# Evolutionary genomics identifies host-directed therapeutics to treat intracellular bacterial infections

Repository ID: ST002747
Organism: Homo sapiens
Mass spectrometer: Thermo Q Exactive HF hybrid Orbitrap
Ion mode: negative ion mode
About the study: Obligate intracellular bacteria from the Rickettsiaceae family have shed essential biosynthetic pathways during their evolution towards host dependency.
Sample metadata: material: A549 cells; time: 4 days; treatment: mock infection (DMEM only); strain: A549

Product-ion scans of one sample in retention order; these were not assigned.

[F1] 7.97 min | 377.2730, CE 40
peak 58.920 / 304
peak 68.023 / 341
peak 70.971 / 271
peak 81.103 / 290
peak 122.879 / 293
peak 301.769 / 710
peak 301.812 / 1000
peak 328.732 / 318

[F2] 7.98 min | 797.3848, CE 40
peak 61.987 / 1000
peak 301.797 / 79

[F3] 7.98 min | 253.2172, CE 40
peak 181.098 / 13
peak 253.217 / 1000

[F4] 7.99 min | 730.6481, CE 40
peak 83.024 / 1000

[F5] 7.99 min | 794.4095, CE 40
peak 59.013 / 1000
peak 301.784 / 170

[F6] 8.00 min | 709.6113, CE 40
peak 61.987 / 1000

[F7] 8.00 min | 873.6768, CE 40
peak 61.987 / 1000
peak 78.958 / 71

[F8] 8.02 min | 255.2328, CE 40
peak 255.233 / 1000

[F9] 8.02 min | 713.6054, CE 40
peak 61.987 / 1000

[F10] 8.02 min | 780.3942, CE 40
peak 61.987 / 1000
peak 115.920 / 348
peak 129.885 / 113
peak 301.792 / 178
peak 595.095 / 135

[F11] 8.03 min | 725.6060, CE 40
peak 61.987 / 1000

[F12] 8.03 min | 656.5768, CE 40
peak 78.102 / 594
peak 123.023 / 657
peak 162.955 / 636
peak 279.060 / 581
peak 289.757 / 805
peak 301.782 / 1000
peak 432.509 / 617
peak 441.166 / 708
peak 559.366 / 757

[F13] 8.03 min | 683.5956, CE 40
peak 61.987 / 1000

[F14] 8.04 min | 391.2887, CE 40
peak 59.013 / 1000
peak 301.798 / 43

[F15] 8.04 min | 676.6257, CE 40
peak 61.987 / 1000
peak 88.086 / 190
peak 97.087 / 200
peak 348.004 / 240
peak 359.189 / 241
peak 471.568 / 287
peak 583.147 / 218
peak 676.623 / 545

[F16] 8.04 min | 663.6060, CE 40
peak 59.013 / 221
peak 67.053 / 200
peak 89.117 / 206
peak 117.088 / 220
peak 136.146 / 166
peak 205.257 / 203
peak 301.781 / 945
peak 337.353 / 239
peak 364.358 / 274
peak 411.244 / 226
peak 423.472 / 226
peak 620.600 / 730
peak 663.612 / 1000

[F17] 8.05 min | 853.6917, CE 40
peak 71.012 / 637
peak 78.958 / 344
peak 89.023 / 429
peak 101.023 / 436
peak 119.034 / 244
peak 281.248 / 687
peak 282.250 / 328
peak 391.357 / 176
peak 392.388 / 227
peak 556.594 / 121
peak 648.628 / 691
peak 810.688 / 1000

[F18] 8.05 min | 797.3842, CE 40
peak 61.987 / 1000

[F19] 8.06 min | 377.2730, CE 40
peak 113.117 / 214
peak 138.008 / 193
peak 164.098 / 213
peak 301.807 / 1000

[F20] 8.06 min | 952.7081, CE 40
peak 141.016 / 1000
peak 301.776 / 99
peak 301.817 / 68
peak 810.681 / 79

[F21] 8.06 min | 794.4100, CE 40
peak 59.013 / 1000
peak 301.797 / 146
peak 674.867 / 47

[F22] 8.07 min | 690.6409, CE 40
peak 59.013 / 1000
peak 630.621 / 41

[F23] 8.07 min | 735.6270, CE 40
peak 61.987 / 1000
peak 68.994 / 65
peak 83.024 / 69
peak 88.003 / 67

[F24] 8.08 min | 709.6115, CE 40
peak 61.987 / 1000

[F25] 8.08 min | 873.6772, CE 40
peak 61.987 / 1000
peak 78.958 / 185
peak 168.042 / 45
peak 813.685 / 85

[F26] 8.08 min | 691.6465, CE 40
peak 59.013 / 1000
peak 60.016 / 50
peak 301.788 / 54
peak 631.633 / 45

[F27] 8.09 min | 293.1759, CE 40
peak 71.013 / 67
peak 96.959 / 142
peak 136.088 / 237
peak 177.092 / 57
peak 192.115 / 231
peak 193.159 / 462
peak 205.123 / 65
peak 220.146 / 544
peak 221.154 / 1000
peak 236.105 / 756
peak 249.186 / 103
peak 293.177 / 406

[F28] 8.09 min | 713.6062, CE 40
peak 61.987 / 1000

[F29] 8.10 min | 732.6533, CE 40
peak 59.013 / 694
peak 83.024 / 130
peak 205.780 / 40
peak 235.205 / 65
peak 270.922 / 43
peak 299.766 / 45
peak 301.793 / 139
peak 339.978 / 61
peak 351.312 / 42
peak 416.391 / 147
peak 418.408 / 226
peak 540.015 / 43
peak 672.631 / 1000

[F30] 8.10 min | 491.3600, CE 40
peak 51.451 / 747
peak 59.284 / 805
peak 62.036 / 894
peak 84.606 / 792
peak 88.549 / 750
peak 113.176 / 1000
peak 124.403 / 829
peak 158.009 / 947
peak 206.486 / 831
peak 306.654 / 840

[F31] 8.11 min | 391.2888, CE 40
peak 59.013 / 1000
peak 301.799 / 53

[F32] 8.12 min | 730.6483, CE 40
peak 83.024 / 1000

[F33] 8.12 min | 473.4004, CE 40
peak 81.941 / 69
peak 130.089 / 72
peak 295.727 / 64
peak 301.784 / 355
peak 363.668 / 75
peak 370.790 / 67
peak 473.400 / 1000

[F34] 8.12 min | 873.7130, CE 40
peak 61.987 / 258
peak 78.958 / 1000
peak 168.042 / 233
peak 301.781 / 71
peak 799.671 / 52
peak 813.687 / 470

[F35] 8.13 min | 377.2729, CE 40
peak 67.952 / 294
peak 69.059 / 272
peak 293.008 / 405
peak 301.769 / 691
peak 301.811 / 1000
peak 345.817 / 312

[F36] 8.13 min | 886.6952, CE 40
peak 61.987 / 454
peak 71.012 / 239
peak 72.034 / 184
peak 78.958 / 659
peak 96.066 / 157
peak 281.248 / 558
peak 301.795 / 816
peak 337.312 / 649
peak 365.341 / 963
peak 521.194 / 198
peak 812.648 / 1000
peak 840.689 / 269

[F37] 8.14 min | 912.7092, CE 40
peak 78.958 / 311
peak 83.024 / 238
peak 96.959 / 177
peak 102.960 / 155
peak 206.086 / 172
peak 249.109 / 177
peak 265.148 / 295
peak 301.808 / 501
peak 305.249 / 391
peak 309.662 / 181
peak 363.326 / 429
peak 365.342 / 525
peak 391.359 / 450
peak 480.816 / 171
peak 838.674 / 1000

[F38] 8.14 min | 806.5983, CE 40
peak 99.925 / 48
peak 100.932 / 71
peak 115.920 / 1000
peak 116.927 / 45
peak 158.975 / 266
peak 301.799 / 144

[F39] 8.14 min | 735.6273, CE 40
peak 61.987 / 1000
peak 88.003 / 83
peak 301.801 / 42

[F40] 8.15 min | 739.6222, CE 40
peak 61.987 / 1000
peak 301.804 / 55

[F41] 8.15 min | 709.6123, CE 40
peak 61.987 / 1000

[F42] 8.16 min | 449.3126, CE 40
peak 60.856 / 746
peak 75.171 / 787
peak 109.723 / 894
peak 160.546 / 750
peak 166.726 / 843
peak 169.073 / 737
peak 180.328 / 726
peak 256.981 / 1000

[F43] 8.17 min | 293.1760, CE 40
peak 71.013 / 66
peak 96.959 / 104
peak 136.088 / 166
peak 177.091 / 48
peak 192.115 / 217
peak 193.159 / 365
peak 205.123 / 61
peak 220.147 / 477
peak 221.154 / 1000
peak 236.105 / 695
peak 249.185 / 115
peak 293.176 / 395

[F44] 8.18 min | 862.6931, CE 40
peak 78.958 / 191
peak 84.088 / 159
peak 206.765 / 148
peak 255.233 / 1000
peak 301.792 / 170
peak 311.293 / 179
peak 339.329 / 527
peak 667.727 / 197
peak 788.658 / 953

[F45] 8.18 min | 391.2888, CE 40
peak 59.013 / 1000
peak 301.783 / 40

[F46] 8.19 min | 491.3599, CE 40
peak 105.888 / 280
peak 183.135 / 331
peak 193.831 / 262
peak 226.806 / 315
peak 301.776 / 1000
peak 345.294 / 261

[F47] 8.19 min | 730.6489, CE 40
peak 61.987 / 74
peak 64.840 / 44
peak 83.024 / 1000
peak 96.388 / 44
peak 97.681 / 49
peak 353.487 / 53
peak 543.278 / 54

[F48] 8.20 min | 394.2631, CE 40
peak 59.013 / 275
peak 61.987 / 1000
peak 218.938 / 234
peak 266.000 / 268
peak 301.790 / 414

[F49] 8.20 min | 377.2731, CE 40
peak 91.878 / 199
peak 259.049 / 167
peak 301.797 / 1000
peak 319.740 / 178
peak 344.105 / 198

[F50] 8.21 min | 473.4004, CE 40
peak 61.987 / 69
peak 301.786 / 136
peak 332.976 / 59
peak 473.400 / 1000

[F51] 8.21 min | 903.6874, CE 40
peak 78.958 / 1000
peak 107.024 / 204
peak 168.043 / 406
peak 252.974 / 191
peak 301.780 / 887
peak 385.700 / 200
peak 588.530 / 196
peak 843.693 / 606
peak 890.685 / 242
